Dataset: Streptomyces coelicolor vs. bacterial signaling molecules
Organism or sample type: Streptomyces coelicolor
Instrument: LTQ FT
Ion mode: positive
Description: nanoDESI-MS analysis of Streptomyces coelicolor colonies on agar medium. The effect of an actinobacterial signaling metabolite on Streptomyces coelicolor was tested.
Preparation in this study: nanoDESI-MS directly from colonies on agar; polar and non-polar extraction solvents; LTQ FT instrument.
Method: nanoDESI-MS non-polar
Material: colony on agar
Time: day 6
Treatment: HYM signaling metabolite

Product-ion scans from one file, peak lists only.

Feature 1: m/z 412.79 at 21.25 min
Mz = np.array([378.271, 379.303, 380.311, 383.270, 393.284, 394.310, 395.328, 396.308, 397.289])
int = np.array([5, 70, 17, 5, 9, 6, 6, 100, 14])

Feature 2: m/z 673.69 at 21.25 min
Mz = np.array([201.206, 319.236, 352.198, 355.223, 378.217, 401.260, 465.316, 473.361, 474.535, 475.318, 526.378, 552.338, 554.203, 555.301, 571.384, 572.290, 573.462, 611.349, 612.436, 629.280, 630.284, 637.461, 640.485, 641.498, 654.308, 655.301, 656.306, 657.359])
int = np.array([36, 96, 12, 63, 6, 47, 8, 53, 7, 6, 7, 7, 14, 81, 9, 83, 26, 96, 32, 53, 14, 7, 6, 14, 28, 100, 38, 20])

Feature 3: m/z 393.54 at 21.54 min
Mz = np.array([120.072, 161.034, 175.079, 222.055, 230.155, 232.151, 238.122, 239.105, 252.132, 253.113, 280.178, 295.113, 360.218, 362.250, 375.272, 377.272, 378.311, 379.284])
int = np.array([4, 9, 14, 4, 5, 5, 34, 20, 33, 19, 5, 17, 5, 8, 5, 39, 12, 100])

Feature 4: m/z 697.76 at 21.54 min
Mz = np.array([303.377, 360.327, 369.354, 379.334, 381.126, 385.364, 459.460, 497.430, 549.563, 550.507, 551.488, 552.622, 579.326, 596.424, 652.364, 678.522, 679.447, 680.473, 681.496])
int = np.array([12, 47, 5, 5, 5, 7, 5, 5, 7, 14, 100, 22, 13, 4, 8, 5, 16, 21, 6])

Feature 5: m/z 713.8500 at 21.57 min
Mz = np.array([267.227, 303.352, 304.358, 319.284, 320.336, 367.373, 385.300, 386.313, 395.257, 396.425, 401.348, 402.312, 411.277, 503.444, 513.366, 514.514, 529.552, 566.561, 567.547, 594.432, 595.380, 596.453, 612.595, 668.312, 694.370, 695.479, 696.570])
int = np.array([12, 70, 14, 57, 9, 6, 80, 13, 98, 22, 23, 6, 10, 4, 45, 12, 11, 16, 9, 14, 100, 16, 7, 6, 13, 24, 8])

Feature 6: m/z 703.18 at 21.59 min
Mz = np.array([201.178, 319.217, 320.291, 383.265, 384.259, 401.221, 402.242, 501.394, 502.385, 583.330, 584.381])
int = np.array([18, 100, 13, 83, 20, 49, 11, 65, 16, 95, 24])

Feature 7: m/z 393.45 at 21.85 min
Mz = np.array([160.991, 175.084, 230.154, 232.175, 238.087, 239.070, 252.109, 253.128, 295.132, 362.217, 375.226, 377.211, 378.288, 379.282])
int = np.array([8, 12, 5, 5, 31, 18, 30, 14, 13, 8, 4, 32, 11, 100])

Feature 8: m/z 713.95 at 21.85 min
Mz = np.array([267.239, 285.184, 303.203, 304.367, 319.314, 320.268, 367.346, 385.198, 386.329, 395.218, 396.365, 401.290, 402.314, 411.321, 513.386, 514.523, 529.439, 530.619, 565.438, 566.554, 594.360, 595.359, 596.436, 694.399, 695.436, 696.231, 696.858])
int = np.array([9, 6, 86, 12, 58, 7, 7, 81, 16, 100, 23, 25, 6, 9, 60, 12, 10, 5, 5, 18, 14, 85, 19, 15, 23, 9, 6])

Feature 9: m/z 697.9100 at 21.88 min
Mz = np.array([303.333, 313.352, 360.361, 381.210, 385.355, 497.346, 550.425, 551.422, 552.549, 560.596, 579.497, 652.407, 665.516, 678.323, 679.445, 680.539, 681.425])
int = np.array([15, 5, 70, 7, 7, 5, 21, 100, 39, 11, 12, 14, 4, 7, 15, 20, 5])

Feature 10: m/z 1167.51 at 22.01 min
Mz = np.array([1024.546, 1025.594, 1050.382, 1051.503, 1131.409, 1132.599, 1150.473])
int = np.array([25, 12, 100, 43, 10, 6, 9])
